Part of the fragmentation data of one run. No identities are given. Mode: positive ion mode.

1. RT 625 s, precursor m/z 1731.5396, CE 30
strong (>30%): 304.199 575.501 576.503 577.518 601.521 602.519 603.532
medium (5-30%): 81.070 83.085 95.085 121.101 286.849 339.292 549.491 578.522 604.534 713.296 713.425

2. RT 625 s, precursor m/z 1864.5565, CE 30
strong (>30%): 304.212 905.751 906.753 981.791 982.794 1007.794 1008.794
medium (5-30%): 106.614 112.106 163.020 166.326 248.760 710.209

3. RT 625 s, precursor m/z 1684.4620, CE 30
strong (>30%): 853.728 854.721 879.736 880.736
medium (5-30%): 91.652 135.160 192.334 304.229 311.490 427.447 462.065 543.932 710.309 798.136 828.713 1192.219

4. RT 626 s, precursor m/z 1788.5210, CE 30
strong (>30%): 905.755
medium (5-30%): 304.196 623.493 879.746 930.748 931.769 957.774
weak (<5%): 100.635 929.752 956.763

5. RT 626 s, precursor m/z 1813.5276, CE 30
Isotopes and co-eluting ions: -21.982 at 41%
strong (>30%): 929.756 930.760 955.769 956.775
medium (5-30%): 304.190 304.226 624.504 699.515 710.178 879.735 880.734 905.751 906.753 981.780 982.778
weak (<5%): 95.085 158.796 274.591

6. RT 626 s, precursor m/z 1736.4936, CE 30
strong (>30%): 879.741 880.743 905.758 906.761
medium (5-30%): 304.221 853.716 854.729
weak (<5%): 95.086 109.101 597.485 601.518 623.502 879.552

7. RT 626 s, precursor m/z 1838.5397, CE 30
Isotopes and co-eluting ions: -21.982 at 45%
strong (>30%): 905.755 906.754 955.772 956.773 981.786 982.791
medium (5-30%): 95.086 103.303 121.102 304.195 304.231 625.520 710.163 879.734 880.742 929.739 931.765 1444.000

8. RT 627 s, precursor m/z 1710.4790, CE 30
strong (>30%): 304.198 853.732 854.725 879.736 880.744
medium (5-30%): 79.495 84.320 90.316 92.521 110.595 120.317 190.644 220.922 424.206 473.613 906.748 909.744 1158.625

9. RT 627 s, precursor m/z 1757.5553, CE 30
strong (>30%): 304.198 601.517
medium (5-30%): 78.958 81.070 95.085 109.101 121.102 135.117 280.322 326.880 542.480 575.498 577.519 627.538

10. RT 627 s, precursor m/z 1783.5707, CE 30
strong (>30%): 81.070 95.085 109.101 304.228 577.514 601.517 627.532 628.526
medium (5-30%): 83.085 93.070 94.884 107.085 131.086 324.569 364.491 596.005 602.520 603.534

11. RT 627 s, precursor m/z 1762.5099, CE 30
strong (>30%): 879.741 880.747 905.755 906.759
medium (5-30%): 81.070 95.086 304.212 931.772 932.774
weak (<5%): 100.747 109.101 597.475 601.519 623.498

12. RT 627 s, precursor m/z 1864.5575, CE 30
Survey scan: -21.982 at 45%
strong (>30%): 304.219 905.744 955.758 981.783 982.791
medium (5-30%): 80.460 81.422 95.085 98.487 699.517 906.753 931.767 932.763 956.768 1007.799 1008.814 1284.148 1748.999

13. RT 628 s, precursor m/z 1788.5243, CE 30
strong (>30%): 905.755 906.758 931.770 932.775
medium (5-30%): 95.086 304.230 879.738 880.742
weak (<5%): 81.070 304.188 623.499 650.522 713.345 905.547

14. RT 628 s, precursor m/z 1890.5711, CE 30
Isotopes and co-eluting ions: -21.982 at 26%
strong (>30%): 304.208 931.768 981.774 982.791 1007.796 1008.807
medium (5-30%): 73.914 81.881 112.885 143.356 231.193 500.337 670.849 905.748 906.765 932.754

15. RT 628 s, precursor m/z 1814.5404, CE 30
strong (>30%): 905.757 906.759 931.772 932.775
medium (5-30%): 95.085 304.211 649.515
weak (<5%): 81.070 83.086 103.526 601.517 623.499 628.537 650.520 713.344 905.580 957.766

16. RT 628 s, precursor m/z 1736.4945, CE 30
strong (>30%): 879.744 880.748 905.750 906.758
medium (5-30%): 94.680 133.552 304.196 304.236 531.021 853.720 854.727 893.353

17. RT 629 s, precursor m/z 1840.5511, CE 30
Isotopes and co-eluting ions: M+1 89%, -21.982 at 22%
strong (>30%): 931.771
medium (5-30%): 304.210 649.511 905.756 955.772 956.770 957.780 981.770 982.779 983.791
weak (<5%): 1235.654

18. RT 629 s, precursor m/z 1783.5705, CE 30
strong (>30%): 81.070 95.085 113.644 155.372 156.611 265.381 304.191 304.228 365.690 445.092 577.515 601.514 627.530 648.090

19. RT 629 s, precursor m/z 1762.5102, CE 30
strong (>30%): 879.740 880.746 905.757 906.760
medium (5-30%): 304.207 623.501 931.763 932.765
weak (<5%): 81.070 211.368 270.232 433.918 624.502 906.572 1498.426

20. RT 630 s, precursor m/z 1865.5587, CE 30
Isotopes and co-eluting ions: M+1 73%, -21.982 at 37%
strong (>30%): 905.747 981.780 982.797
medium (5-30%): 74.193 116.351 304.229 649.505 858.620 906.749 931.778 932.764 955.768 956.765 1007.812 1008.798

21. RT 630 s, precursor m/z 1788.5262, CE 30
strong (>30%): 905.757 906.759 931.771 932.776
medium (5-30%): 304.226 649.513 879.749 880.746
weak (<5%): 81.070 83.086 93.070 95.086 304.186 623.503 627.529 646.731

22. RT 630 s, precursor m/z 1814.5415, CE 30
strong (>30%): 905.756 906.757 931.771 932.776
medium (5-30%): 95.086 304.210 649.514 958.775
weak (<5%): 79.055 83.086 103.637 135.118 599.495 603.534 627.532 650.513 713.311 1138.293

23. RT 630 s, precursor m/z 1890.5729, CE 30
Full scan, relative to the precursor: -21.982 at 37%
strong (>30%): 304.223 931.768 932.774 981.783 982.792 1007.792 1008.810
medium (5-30%): 81.070 138.337 150.170 179.834 349.325 798.861 905.747

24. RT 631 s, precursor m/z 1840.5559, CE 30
strong (>30%): 931.772 932.775
medium (5-30%): 304.204 649.518 905.752 906.752 957.782 958.790
weak (<5%): 95.085

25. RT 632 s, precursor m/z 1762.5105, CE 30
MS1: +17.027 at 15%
strong (>30%): 304.199 879.735 880.737 905.754 906.757 932.770
medium (5-30%): 73.822 107.677 115.879 223.630 251.493 304.237 597.486 931.767 1057.700 1573.569

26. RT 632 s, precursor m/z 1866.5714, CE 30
strong (>30%): 931.771 932.776 957.788 958.791
medium (5-30%): 304.206 653.554 675.533
weak (<5%): 83.086 95.085 676.545 703.293 1204.235 1491.606 1679.034

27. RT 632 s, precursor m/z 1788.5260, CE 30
strong (>30%): 879.738 880.743 905.756 906.758 931.774 932.775
medium (5-30%): 304.222 649.511
weak (<5%): 78.082 83.086 95.085 145.000 182.850 713.258 738.180 896.341 957.794 958.801

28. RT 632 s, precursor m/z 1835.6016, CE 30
strong (>30%): 81.070 95.085 109.101 121.101 304.201 577.517 578.522 627.530 653.544 654.550
medium (5-30%): 71.085 83.086 91.054 97.102 315.268 603.535 628.538 713.313

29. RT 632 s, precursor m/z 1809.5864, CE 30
strong (>30%): 95.085 304.218 577.519 627.534
medium (5-30%): 81.070 83.085 91.053 97.101 121.101 167.003 388.029 390.830 603.539 628.535 654.543 656.275 710.206 1568.685

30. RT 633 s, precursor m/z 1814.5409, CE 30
strong (>30%): 905.756 906.758 931.771 932.776
medium (5-30%): 95.085 304.199 649.513 650.515 675.533 957.789 958.789
weak (<5%): 83.085 577.515 713.333 879.738 880.735

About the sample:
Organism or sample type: Homo sapiens
Mass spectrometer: Thermo Q Exactive HF hybrid Orbitrap
Genotype: HADHA mutant
Time: 12 days
Treatment: fatty acid supplementation
Method: reversed phase C18, positive mode
Mass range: highmz
Material: iPSC-derived cardiomyocytes
Study: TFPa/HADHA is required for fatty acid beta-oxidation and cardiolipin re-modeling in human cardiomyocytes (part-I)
